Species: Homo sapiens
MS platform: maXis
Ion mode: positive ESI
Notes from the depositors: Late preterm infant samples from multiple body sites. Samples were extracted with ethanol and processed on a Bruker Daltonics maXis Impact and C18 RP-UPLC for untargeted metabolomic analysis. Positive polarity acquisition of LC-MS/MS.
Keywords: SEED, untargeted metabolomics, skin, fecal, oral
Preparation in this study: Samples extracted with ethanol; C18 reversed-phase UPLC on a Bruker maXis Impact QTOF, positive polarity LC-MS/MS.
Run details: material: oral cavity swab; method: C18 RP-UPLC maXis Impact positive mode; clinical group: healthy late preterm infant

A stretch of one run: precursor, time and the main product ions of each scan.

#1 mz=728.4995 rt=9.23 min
strong (>30%): 728.500
weak (<5%): 117.091 157.104 157.120 175.133 186.125 215.145 233.175 313.199 331.210 371.239 389.251 447.293 505.332 563.377 621.420 679.460 724.966 725.493 725.834 726.167 726.503

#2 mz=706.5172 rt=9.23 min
strong (>30%): 108.086 117.091 175.133 184.074 365.137
medium (5-30%): 87.044 99.081 115.076 137.108 157.123 166.128 176.137 233.174 309.227 366.139 367.270 651.333 702.956 703.462 703.526 703.960 704.542

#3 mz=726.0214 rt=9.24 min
strong (>30%): 117.091 157.104 175.134 186.125 233.174 389.252 447.293 505.334 563.375 621.417 679.460 723.392 723.475 724.399 724.473
medium (5-30%): 99.081 157.121 291.218 313.200 331.208 506.340 667.333

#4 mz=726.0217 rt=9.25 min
strong (>30%): 117.091 157.104 175.134 186.124 233.175 389.252 447.293 505.336 563.375 621.419 679.459 723.394 723.479 724.398 724.473
medium (5-30%): 99.080 115.075 313.198 331.209 448.296 564.379 622.424

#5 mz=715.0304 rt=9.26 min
strong (>30%): 115.076 117.091 175.134 233.176 389.252 447.293 505.336 563.377 621.419 679.460
medium (5-30%): 87.045 99.081 108.087 157.104 157.123 186.124 291.217 313.200 331.211 371.241 506.342 622.421

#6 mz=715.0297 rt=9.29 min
strong (>30%): 115.076 117.092 157.123 175.133 233.176 389.251 445.278 447.293 505.334 563.375 621.418 679.461
medium (5-30%): 87.044 99.081 108.087 157.104 186.124 313.197 331.210 371.240 387.236 561.361

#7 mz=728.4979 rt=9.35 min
strong (>30%): 725.499 725.832 726.168 728.497
medium (5-30%): 115.076 725.405 726.497 726.836
weak (<5%): 117.092 157.119 175.133 184.073 185.117 186.125 387.235 447.293 505.335 563.380 570.471 621.429 726.405 726.985

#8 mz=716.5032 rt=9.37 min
strong (>30%): 713.476 713.977 714.479
medium (5-30%): 115.075 117.091 175.132 389.250 438.285 447.291 467.307 505.333 714.978
weak (<5%): 99.081 233.175 380.247 409.271 496.332 525.354 563.376 621.418 679.460 690.477

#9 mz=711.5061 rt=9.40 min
strong (>30%): 87.045 108.085 115.076 117.092 157.121 175.133 233.175 365.137 366.140 447.295 505.337 709.419 709.468
medium (5-30%): 99.081 166.128 200.123 367.146 389.248 563.372 621.423 679.457 690.470

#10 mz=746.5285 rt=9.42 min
strong (>30%): 115.076 117.091 175.133 233.176 389.252 447.292 505.335 563.375 621.420 679.458 737.500
medium (5-30%): 99.081 108.087 157.105 157.122 186.125 313.199 331.208 371.241 390.253 448.296 564.381

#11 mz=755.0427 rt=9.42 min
strong (>30%): 117.091 157.104 157.121 175.134 186.125 233.175 331.210 389.250 447.294 505.336 563.378 621.417 679.457 737.499 753.494
medium (5-30%): 99.081 115.076 184.073 313.199 448.296 506.336 622.421

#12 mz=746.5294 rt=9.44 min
strong (>30%): 115.076 117.091 157.122 175.133 186.125 233.175 389.251 447.292 505.334 563.377 621.416 679.460 737.503
medium (5-30%): 87.044 99.080 108.086 157.104 313.199 331.210 371.241 448.296 564.375

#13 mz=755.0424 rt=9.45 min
strong (>30%): 117.091 157.104 157.121 175.133 186.124 233.175 389.250 447.293 505.335 563.378 621.418 679.460 737.500 753.489
medium (5-30%): 99.081 115.076 215.145 313.199 331.209 390.257 448.295 564.380

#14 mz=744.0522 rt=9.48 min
strong (>30%): 115.076 117.091 157.123 175.133 233.175 389.251 447.292 505.335 563.377 621.419 679.461 737.504
medium (5-30%): 99.081 108.087 157.105 186.125 313.199 331.209 387.236 445.277 448.297 561.362

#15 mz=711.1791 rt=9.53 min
strong (>30%): 108.087 117.091 137.107 175.133 262.252 365.136 366.141 709.462
medium (5-30%): 87.045 99.081 101.061 115.075 157.122 166.128 233.176 367.142 389.252 447.295 505.336 563.377 621.414 679.465

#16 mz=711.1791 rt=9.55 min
strong (>30%): 108.086 117.091 157.122 175.134 365.137 366.140 709.469
medium (5-30%): 81.032 87.044 99.080 115.075 137.107 166.127 186.124 233.177 262.253 337.106 367.144 389.254 447.294 505.338 679.461

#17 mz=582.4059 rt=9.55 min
strong (>30%): 582.404
weak (<5%): 115.111 117.092 173.151 231.198 264.271 267.152 337.101 365.133 445.310 579.445 580.418

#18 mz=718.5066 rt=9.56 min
strong (>30%): 99.080 108.086 117.091 157.103 175.132 186.124 233.174 351.225 380.247 389.253 409.269 438.290 438.792 447.293 467.309 496.328 505.335 525.354 563.375 575.502 621.417 679.458

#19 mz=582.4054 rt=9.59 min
strong (>30%): 582.404
weak (<5%): 115.114 173.153 267.159 337.109 338.109 365.133 429.284 579.426 579.662

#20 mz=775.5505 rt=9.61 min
strong (>30%): 115.076 117.091 157.104 157.122 175.133 186.124 233.175 389.253 447.295 505.333 563.377 621.419 679.461 737.502
medium (5-30%): 99.081 108.087 313.199 331.208 390.257 448.298 506.340 680.462

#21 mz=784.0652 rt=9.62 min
strong (>30%): 117.092 157.104 157.123 175.133 184.073 186.125 233.176 389.252 447.294 505.335 563.378 621.418 679.460 737.502
medium (5-30%): 99.081 215.148 313.200 331.211 506.337 622.421 680.464 738.501

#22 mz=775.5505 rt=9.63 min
strong (>30%): 115.075 117.091 157.105 157.122 175.133 186.125 233.175 389.252 447.293 505.334 563.376 621.419 679.460 737.503
medium (5-30%): 99.081 313.197 331.210 448.297 506.339 564.379 622.424 680.464

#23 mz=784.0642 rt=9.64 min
strong (>30%): 117.091 157.104 157.122 175.134 184.074 186.124 233.176 331.213 389.253 447.294 505.333 563.376 621.419 679.461 737.503
medium (5-30%): 99.080 115.076 448.298 506.339 564.379 622.422 680.463

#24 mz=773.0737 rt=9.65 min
strong (>30%): 115.076 117.091 157.104 157.122 175.133 233.174 389.251 447.294 505.335 563.376 621.417 679.463 737.500
medium (5-30%): 87.044 99.081 186.125 313.199 331.208 448.296 506.337 564.381 622.420

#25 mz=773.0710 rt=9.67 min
strong (>30%): 99.081 115.076 117.091 157.105 157.122 175.133 186.125 233.176 331.208 389.251 447.293 505.336 563.378 621.420 679.459 737.504
medium (5-30%): 313.198 371.240 503.319 506.340 622.420 680.464

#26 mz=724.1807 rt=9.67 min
strong (>30%): 87.045 99.080 117.090 175.132 186.124 233.176 351.224 371.242 380.247 389.250 409.268 438.292 447.296 467.309 496.329 505.334 525.352 525.865 563.377 621.417 622.421 679.458

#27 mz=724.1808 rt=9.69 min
strong (>30%): 87.045 115.075 117.090 175.133 186.125 351.226 380.246 389.251 409.272 438.287 438.791 447.289 467.312 496.327 505.335 506.333 525.353 554.376 563.376 583.398 621.418 679.455

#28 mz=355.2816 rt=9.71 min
strong (>30%): 355.283
medium (5-30%): 163.075
weak (<5%): 105.033

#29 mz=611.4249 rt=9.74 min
strong (>30%): 611.426
weak (<5%): 85.105 115.112 117.089 173.155 185.136 231.189 266.288 267.160 284.292 309.276 331.208 369.264 405.348 423.361 424.366 594.580 608.421 608.459 609.337 609.392 609.500

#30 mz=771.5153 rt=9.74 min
strong (>30%): 771.517
medium (5-30%): 87.044 99.081 115.076 117.092 157.123 175.133 387.233 389.251 445.279 447.293 505.334 563.377 621.417 679.456 737.503
weak (<5%): 157.105 200.122 233.177 503.315 561.359 619.405

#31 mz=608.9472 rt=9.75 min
strong (>30%): 115.111 173.152 607.447
medium (5-30%): 95.085 116.112 117.091 135.118 175.133 231.197 267.155 311.228 337.100 365.134 429.279 447.291 505.335 594.598 605.430 606.442 607.320 607.385

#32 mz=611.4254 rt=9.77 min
strong (>30%): 611.425
weak (<5%): 81.030 115.112 117.089 149.096 173.154 205.196 214.157 231.191 284.293 337.104 365.138 445.304 447.293 563.376 594.577 608.453 609.345 609.478

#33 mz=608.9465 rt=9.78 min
strong (>30%): 173.154
medium (5-30%): 115.112 117.094 185.135 267.157 337.100 365.138 369.264 371.245 605.429 606.429 606.479

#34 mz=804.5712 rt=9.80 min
strong (>30%): 115.076 117.091 157.122 175.133 186.125 233.175 355.030 389.251 447.293 505.335 563.378 621.421 679.463 737.502
medium (5-30%): 99.081 108.086 157.106 313.200 331.210 506.341 564.379 795.549

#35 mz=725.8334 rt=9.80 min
strong (>30%): 725.834
medium (5-30%): 117.091 175.134 389.248 409.267 438.293 447.290 467.310 496.330 496.834 505.336 525.353 563.376 679.462 723.481
weak (<5%): 87.044 99.080 157.125 380.246 554.376 554.872 621.416

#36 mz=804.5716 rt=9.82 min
strong (>30%): 115.075 117.091 157.105 157.122 175.133 186.124 233.175 389.251 447.292 505.334 563.377 621.418 679.460 737.502 795.543
medium (5-30%): 99.080 291.216 331.210 448.298 506.340 622.421 738.504

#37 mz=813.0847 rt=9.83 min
strong (>30%): 115.075 117.091 157.105 157.121 175.134 186.125 233.175 331.209 389.252 447.292 505.335 563.376 621.418 622.422 679.461 680.465 737.503 795.545
medium (5-30%): 215.147 448.297 564.380 738.508

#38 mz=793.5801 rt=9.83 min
strong (>30%): 87.045 108.086 115.076 117.091 137.107 157.122 175.133 233.176
medium (5-30%): 79.066 99.081 101.097 118.094 159.139 166.129 173.117 176.138 215.162 291.218 309.230 367.269 425.313 483.352

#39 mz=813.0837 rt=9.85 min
strong (>30%): 115.075 117.091 157.104 157.122 175.133 186.124 215.145 233.175 389.251 447.293 505.335 506.337 563.376 621.420 679.460 737.504 795.544
medium (5-30%): 99.081 331.212 622.423 680.463 738.505

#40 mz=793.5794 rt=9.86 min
strong (>30%): 87.045 99.081 108.086 115.076 117.091 137.108 157.123 175.134 233.175
medium (5-30%): 101.096 118.095 158.126 159.138 166.129 176.136 195.149 204.155 215.164 291.217 309.226 367.270 425.312

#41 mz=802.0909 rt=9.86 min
strong (>30%): 115.076 117.091 157.105 157.122 175.133 186.124 233.175 389.250 447.292 505.335 563.377 621.417 679.459 737.502 795.542
medium (5-30%): 99.081 313.199 331.208 445.276 503.320 622.422 680.463

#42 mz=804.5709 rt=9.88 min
strong (>30%): 115.076 117.091 157.122 175.133 186.125 233.175 389.251 447.293 505.335 563.377 621.418 679.461 737.502 795.545
medium (5-30%): 99.081 157.104 313.199 331.209 387.236 503.319 564.379 622.423

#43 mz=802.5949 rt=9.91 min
strong (>30%): 115.076 117.091 157.122 175.133 233.176 389.252 447.293 505.334 563.377 621.420 679.461 737.501 795.545 800.539 801.040
medium (5-30%): 99.081 157.105 186.125 313.198 331.209 445.278 561.359

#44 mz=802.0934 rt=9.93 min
strong (>30%): 117.091 447.294 505.335 800.539
medium (5-30%): 99.080 115.075 157.105 157.123 175.133 186.124 233.175 313.199 331.210 387.235 389.252 445.276 503.320 563.377 621.420 679.460 737.501 795.546

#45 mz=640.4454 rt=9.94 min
strong (>30%): 640.446
medium (5-30%): 173.153 325.198 337.105
weak (<5%): 115.113 117.092 185.136 231.194 311.219 326.201 327.206 338.106 383.246 387.270 411.362 427.305 429.280 637.434 637.537 638.455 638.508 638.550

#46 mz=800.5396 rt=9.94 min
strong (>30%): 800.539
medium (5-30%): 87.044 99.081 115.076 117.091 157.105 157.122 175.133 186.124 233.176 387.238 389.253 445.277 447.294 503.317 505.336 563.376 621.417 622.421 679.462 737.505 795.543

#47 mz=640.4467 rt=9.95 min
strong (>30%): 640.446
medium (5-30%): 325.199 337.104
weak (<5%): 81.033 115.113 116.119 117.092 173.154 186.135 231.196 326.201 338.109 369.261 387.274 411.364 412.359 637.463 637.538 638.437 638.942

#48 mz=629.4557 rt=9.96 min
strong (>30%): 115.112 173.154
medium (5-30%): 81.034 101.096 115.075 117.089 174.157 175.134 231.195 233.175 311.214 325.197 343.191 345.203 369.268 371.236 387.278 427.305 429.279 445.310 487.320 627.487

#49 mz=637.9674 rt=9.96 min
strong (>30%): 173.154 325.200 337.105
medium (5-30%): 115.112 117.091 144.079 175.130 211.094 231.193 232.200 233.175 289.239 326.203 338.107 369.258 371.238 387.275 429.285 635.431 635.482 636.431
weak (<5%): 487.327

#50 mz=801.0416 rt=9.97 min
strong (>30%): 801.041
medium (5-30%): 87.044 99.081 115.077 117.091 157.123 175.133 233.176 389.248 447.290 505.334 563.377 621.419 679.464 737.502 795.545 799.531
weak (<5%): 157.106 186.127 200.123 417.246 475.286

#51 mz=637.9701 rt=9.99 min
strong (>30%): 173.154 325.200 337.105
medium (5-30%): 115.113 117.091 231.198 283.269 289.241 311.224 326.203 338.109 371.240 387.272 635.423 635.490 636.422
weak (<5%): 135.120 185.137 369.262 634.426

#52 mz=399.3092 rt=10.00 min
strong (>30%): 399.309
medium (5-30%): 396.456 397.459
weak (<5%): 150.091 163.075 256.301 284.331 337.107 397.294

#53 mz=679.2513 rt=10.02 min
strong (>30%): 337.104 365.136
medium (5-30%): 338.108 366.140
weak (<5%): 367.141

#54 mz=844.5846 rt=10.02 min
strong (>30%): 844.584
medium (5-30%): 175.133 389.252 447.293 505.334 563.378 621.419 679.460
weak (<5%): 117.091 157.105 157.121 186.124 215.145 233.175 244.168 331.210 506.338 564.380 622.423 680.463 737.500 795.546

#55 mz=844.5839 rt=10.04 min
strong (>30%): 844.584
medium (5-30%): 117.091 447.294 505.336 563.376 621.418 679.460
weak (<5%): 99.080 157.105 157.122 175.133 186.124 215.146 233.175 313.198 331.211 389.251 622.422 680.464 737.502 738.506 795.544

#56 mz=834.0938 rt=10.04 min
strong (>30%): 99.081 115.076 117.091 157.122 175.133 186.125 233.175 389.251 447.294 505.335 563.377 621.420 679.461 737.503 795.544
medium (5-30%): 87.044 157.105 313.199 331.210 448.295 506.339 680.465

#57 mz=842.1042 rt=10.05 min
strong (>30%): 99.081 115.076 117.091 157.104 157.122 175.133 186.124 233.175 389.251 447.293 505.335 506.337 563.377 621.418 622.421 679.460 737.503 795.545
medium (5-30%): 215.146 331.211 564.378 680.462

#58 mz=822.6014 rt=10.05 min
strong (>30%): 99.080 108.087 115.075 117.091 137.107 157.122 175.133 233.175
medium (5-30%): 87.045 101.096 118.094 159.139 166.129 173.118 176.138 204.155 215.167 234.180 291.217 309.228 367.268 425.312

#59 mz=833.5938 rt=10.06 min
strong (>30%): 99.081 115.076 117.091 157.105 157.122 175.133 186.124 233.175 389.251 447.293 505.335 563.377 621.419 679.460 737.503
medium (5-30%): 313.199 331.210 445.277 506.339 680.466 738.504 795.543

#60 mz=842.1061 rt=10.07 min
strong (>30%): 115.076 117.091 157.104 157.122 175.133 186.124 215.146 233.175 389.251 447.292 505.335 563.376 564.380 621.418 622.420 679.462 680.465 737.504 795.545
medium (5-30%): 99.081 506.339 738.504

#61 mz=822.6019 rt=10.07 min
strong (>30%): 87.045 108.086 115.076 117.091 137.107 157.123 175.133 233.175
medium (5-30%): 97.066 99.080 101.096 118.094 159.137 166.128 176.137 204.155 234.178 251.185 291.217 309.226 367.270 425.313

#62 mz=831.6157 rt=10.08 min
strong (>30%): 115.075 117.091 157.105 157.122 175.133 186.125 233.175 389.252 447.293 505.336 563.376 621.419 679.461 737.501 795.543 829.562 830.061
medium (5-30%): 99.081 313.200 331.210 506.338 564.381

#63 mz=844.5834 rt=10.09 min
strong (>30%): 844.583
medium (5-30%): 117.091 447.293 505.335 563.377 621.418 679.461
weak (<5%): 99.081 157.104 157.122 175.133 186.124 215.146 233.175 389.252 448.297 564.382 622.422 680.465 737.501 738.507 795.544
